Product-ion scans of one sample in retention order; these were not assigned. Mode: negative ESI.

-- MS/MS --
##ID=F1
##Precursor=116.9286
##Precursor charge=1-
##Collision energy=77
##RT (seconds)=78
m/z (Th)  INTENSITY
73.0296  15
90.0098  17
99.9260  334
116.9287  999

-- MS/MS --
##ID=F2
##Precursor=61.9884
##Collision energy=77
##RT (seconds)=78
m/z (Th)  INTENSITY
45.9935  64
61.9885  999

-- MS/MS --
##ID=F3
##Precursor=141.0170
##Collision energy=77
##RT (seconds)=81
m/z (Th)  INTENSITY
59.0139  999

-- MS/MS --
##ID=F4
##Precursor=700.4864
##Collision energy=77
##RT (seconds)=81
m/z (Th)  INTENSITY
78.9592  348
152.9957  207
253.2175  999
254.2211  66
255.2330  295
267.2332  474
281.2485  698
282.2526  118

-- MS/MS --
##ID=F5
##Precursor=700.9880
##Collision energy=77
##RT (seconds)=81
m/z (Th)  INTENSITY
78.9591  397
152.9959  280
253.2174  999
254.2215  120
255.2332  435
256.2355  52
267.2328  496
268.2368  55
281.2486  898
282.2520  193

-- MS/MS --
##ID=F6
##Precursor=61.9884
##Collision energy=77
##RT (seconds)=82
m/z (Th)  INTENSITY
45.9935  65
61.9884  999

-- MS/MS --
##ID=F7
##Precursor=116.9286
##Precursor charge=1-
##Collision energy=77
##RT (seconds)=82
m/z (Th)  INTENSITY
73.0294  16
90.0099  39
99.9259  360
116.9286  999

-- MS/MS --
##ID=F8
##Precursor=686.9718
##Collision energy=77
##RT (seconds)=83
m/z (Th)  INTENSITY
78.9591  167
253.2175  999
254.2208  100
255.2332  67
281.2489  70

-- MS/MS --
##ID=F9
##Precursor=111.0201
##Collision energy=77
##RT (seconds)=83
m/z (Th)  INTENSITY
41.9986  949
111.0202  999

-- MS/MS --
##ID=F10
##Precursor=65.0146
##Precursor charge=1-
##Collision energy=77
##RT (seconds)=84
m/z (Th)  INTENSITY
64.0068  47
65.0146  999

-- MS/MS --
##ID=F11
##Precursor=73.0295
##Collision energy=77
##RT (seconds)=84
m/z (Th)  INTENSITY
44.9985  11
73.0296  999

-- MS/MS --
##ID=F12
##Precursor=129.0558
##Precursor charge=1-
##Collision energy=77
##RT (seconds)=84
m/z (Th)  INTENSITY
75.0508  245
129.0562  999

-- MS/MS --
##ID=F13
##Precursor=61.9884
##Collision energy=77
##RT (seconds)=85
m/z (Th)  INTENSITY
45.9935  61
61.9885  999

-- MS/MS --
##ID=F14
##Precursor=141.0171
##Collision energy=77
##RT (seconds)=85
m/z (Th)  INTENSITY
59.0139  999
114.0102  55

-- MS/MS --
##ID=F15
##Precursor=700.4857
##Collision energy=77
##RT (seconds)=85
m/z (Th)  INTENSITY
78.9591  368
152.9960  196
253.2174  999
254.2215  63
255.2332  323
267.2328  519
281.2487  895
282.2515  118

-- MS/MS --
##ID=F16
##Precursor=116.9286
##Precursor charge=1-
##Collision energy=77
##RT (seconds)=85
m/z (Th)  INTENSITY
90.0100  29
99.9259  364
116.9287  999

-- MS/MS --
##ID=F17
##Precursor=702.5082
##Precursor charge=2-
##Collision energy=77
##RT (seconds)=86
m/z (Th)  INTENSITY
253.2173  66
255.2330  350
267.2328  999
281.2489  52

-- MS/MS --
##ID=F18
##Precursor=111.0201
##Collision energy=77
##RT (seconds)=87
m/z (Th)  INTENSITY
41.9986  999
111.0202  982

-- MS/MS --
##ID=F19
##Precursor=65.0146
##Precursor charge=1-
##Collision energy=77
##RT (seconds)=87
m/z (Th)  INTENSITY
64.0068  29
65.0146  999

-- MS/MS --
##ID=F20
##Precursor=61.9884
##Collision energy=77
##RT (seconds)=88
m/z (Th)  INTENSITY
45.9935  70
61.9884  999

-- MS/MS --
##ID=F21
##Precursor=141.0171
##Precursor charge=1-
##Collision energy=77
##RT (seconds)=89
m/z (Th)  INTENSITY
59.0139  999

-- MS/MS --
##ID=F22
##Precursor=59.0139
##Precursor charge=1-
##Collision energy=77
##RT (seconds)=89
m/z (Th)  INTENSITY
59.0139  999

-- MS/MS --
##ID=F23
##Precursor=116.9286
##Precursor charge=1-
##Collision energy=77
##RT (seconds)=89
m/z (Th)  INTENSITY
90.0100  42
99.9260  358
116.9286  999

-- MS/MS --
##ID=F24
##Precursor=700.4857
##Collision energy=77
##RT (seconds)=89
m/z (Th)  INTENSITY
78.9591  401
152.9956  194
253.2175  999
254.2203  50
255.2332  360
267.2333  523
281.2487  815
282.2529  107

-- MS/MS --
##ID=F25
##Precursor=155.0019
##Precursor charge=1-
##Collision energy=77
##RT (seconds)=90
m/z (Th)  INTENSITY
108.8819  999

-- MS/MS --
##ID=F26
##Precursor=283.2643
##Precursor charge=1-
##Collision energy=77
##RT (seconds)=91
m/z (Th)  INTENSITY
283.0999  28
283.1383  30
283.2645  999
283.3045  51

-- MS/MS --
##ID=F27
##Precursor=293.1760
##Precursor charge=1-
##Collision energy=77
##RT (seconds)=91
m/z (Th)  INTENSITY
71.0140  65
192.1159  66
220.1471  485
221.1549  999
236.1056  699
293.1779  58

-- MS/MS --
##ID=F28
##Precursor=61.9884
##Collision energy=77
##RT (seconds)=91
m/z (Th)  INTENSITY
45.9935  63
61.9885  999

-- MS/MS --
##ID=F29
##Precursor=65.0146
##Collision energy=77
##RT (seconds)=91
m/z (Th)  INTENSITY
64.0068  31
65.0146  999

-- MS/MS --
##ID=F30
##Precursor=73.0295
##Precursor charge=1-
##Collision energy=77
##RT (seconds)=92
m/z (Th)  INTENSITY
55.0221  8
73.0296  999

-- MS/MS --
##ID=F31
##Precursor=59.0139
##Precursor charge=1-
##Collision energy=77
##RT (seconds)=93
m/z (Th)  INTENSITY
43.0631  304
59.0140  999

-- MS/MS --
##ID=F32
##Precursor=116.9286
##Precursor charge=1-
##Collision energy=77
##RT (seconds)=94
m/z (Th)  INTENSITY
90.0099  26
99.9260  426
116.9276  999

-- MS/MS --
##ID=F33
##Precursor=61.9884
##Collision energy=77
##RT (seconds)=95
m/z (Th)  INTENSITY
45.9935  65
61.9885  999

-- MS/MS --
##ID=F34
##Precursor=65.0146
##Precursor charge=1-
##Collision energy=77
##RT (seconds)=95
m/z (Th)  INTENSITY
64.0068  32
65.0146  999

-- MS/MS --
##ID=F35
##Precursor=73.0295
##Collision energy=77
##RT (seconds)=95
m/z (Th)  INTENSITY
72.9933  17
73.0296  999

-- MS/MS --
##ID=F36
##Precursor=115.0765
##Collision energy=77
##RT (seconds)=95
m/z (Th)  INTENSITY
97.9316  25
115.0766  999

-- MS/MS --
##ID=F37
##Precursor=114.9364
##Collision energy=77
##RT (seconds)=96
m/z (Th)  INTENSITY
114.9089  5
114.9365  999
114.9698  6
115.0767  392

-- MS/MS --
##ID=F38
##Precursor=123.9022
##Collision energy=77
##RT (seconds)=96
m/z (Th)  INTENSITY
41.0145  23
82.0301  11
82.0412  24
123.9023  999

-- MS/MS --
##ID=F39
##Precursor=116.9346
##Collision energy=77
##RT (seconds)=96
m/z (Th)  INTENSITY
44.7049  18
67.7857  21
68.5025  21
90.0103  21
99.9260  134
116.9360  999

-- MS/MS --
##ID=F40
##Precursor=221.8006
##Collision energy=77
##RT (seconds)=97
m/z (Th)  INTENSITY
123.9022  999
221.8007  107

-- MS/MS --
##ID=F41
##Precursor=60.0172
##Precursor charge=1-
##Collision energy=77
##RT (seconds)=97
m/z (Th)  INTENSITY
59.0138  5
59.9856  7
60.0173  999

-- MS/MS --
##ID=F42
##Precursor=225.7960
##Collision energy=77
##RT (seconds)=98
m/z (Th)  INTENSITY
123.9021  256
125.8999  999
127.8975  255
225.7963  180

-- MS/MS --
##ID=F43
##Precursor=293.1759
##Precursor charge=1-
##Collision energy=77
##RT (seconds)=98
m/z (Th)  INTENSITY
71.0140  53
192.1153  78
220.1469  518
221.1547  999
236.1054  563

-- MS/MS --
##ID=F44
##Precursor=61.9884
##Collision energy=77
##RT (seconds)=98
m/z (Th)  INTENSITY
45.9935  88
61.9884  999

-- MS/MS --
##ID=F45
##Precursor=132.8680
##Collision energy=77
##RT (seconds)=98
m/z (Th)  INTENSITY
44.1504  14
49.2939  15
50.3502  13
65.0146  23
78.1817  14
79.7897  14
92.6328  13
95.3978  14
132.8680  999

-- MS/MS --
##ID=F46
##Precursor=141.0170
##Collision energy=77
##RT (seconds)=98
m/z (Th)  INTENSITY
59.0139  999

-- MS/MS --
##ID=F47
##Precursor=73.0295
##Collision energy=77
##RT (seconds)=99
m/z (Th)  INTENSITY
73.0296  999

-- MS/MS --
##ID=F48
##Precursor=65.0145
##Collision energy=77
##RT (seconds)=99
m/z (Th)  INTENSITY
64.0067  33
65.0146  999

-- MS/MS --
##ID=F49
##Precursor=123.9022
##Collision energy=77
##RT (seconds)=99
m/z (Th)  INTENSITY
41.0144  45
82.0300  16
82.0411  32
123.9022  999

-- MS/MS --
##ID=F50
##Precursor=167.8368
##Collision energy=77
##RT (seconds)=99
m/z (Th)  INTENSITY
72.4732  45
75.3264  41
132.8681  999
167.8369  115

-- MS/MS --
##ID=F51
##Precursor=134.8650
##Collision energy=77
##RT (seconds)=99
m/z (Th)  INTENSITY
40.3582  11
71.7965  14
99.9258  74
108.3144  13
119.3595  13
128.5161  12
134.8656  999

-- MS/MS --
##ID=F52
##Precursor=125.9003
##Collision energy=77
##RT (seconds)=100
m/z (Th)  INTENSITY
47.7141  25
50.8056  19
66.2209  20
77.3465  27
103.8116  25
104.4944  24
114.6811  26
125.9000  999

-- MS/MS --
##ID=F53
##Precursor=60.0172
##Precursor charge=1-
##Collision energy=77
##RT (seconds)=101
m/z (Th)  INTENSITY
59.9856  5
60.0173  999

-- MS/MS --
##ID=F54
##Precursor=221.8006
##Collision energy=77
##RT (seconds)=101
m/z (Th)  INTENSITY
123.9022  999
221.8013  136

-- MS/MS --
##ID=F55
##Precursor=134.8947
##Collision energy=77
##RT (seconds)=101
m/z (Th)  INTENSITY
99.9259  124
134.8947  999

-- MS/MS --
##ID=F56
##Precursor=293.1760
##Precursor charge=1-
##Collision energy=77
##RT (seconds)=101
m/z (Th)  INTENSITY
71.0140  47
192.1159  80
220.1469  519
221.1547  999
236.1055  597

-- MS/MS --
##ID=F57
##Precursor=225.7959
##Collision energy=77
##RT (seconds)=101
m/z (Th)  INTENSITY
101.8802  41
123.9026  267
125.9000  999
127.8972  267
225.7967  177

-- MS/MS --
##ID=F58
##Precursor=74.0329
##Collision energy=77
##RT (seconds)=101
m/z (Th)  INTENSITY
74.0330  999

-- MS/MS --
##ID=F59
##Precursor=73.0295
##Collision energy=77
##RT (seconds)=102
m/z (Th)  INTENSITY
73.0296  999

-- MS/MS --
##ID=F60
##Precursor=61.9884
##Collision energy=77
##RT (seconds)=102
m/z (Th)  INTENSITY
45.9935  72
61.9884  999

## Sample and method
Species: Escherichia coli
MS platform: Thermo Orbitrap Exploris 240
Material: bacterial cell pellet
Strain: clinical isolate
Dose: 4x MIC
Time: 0 h
Study: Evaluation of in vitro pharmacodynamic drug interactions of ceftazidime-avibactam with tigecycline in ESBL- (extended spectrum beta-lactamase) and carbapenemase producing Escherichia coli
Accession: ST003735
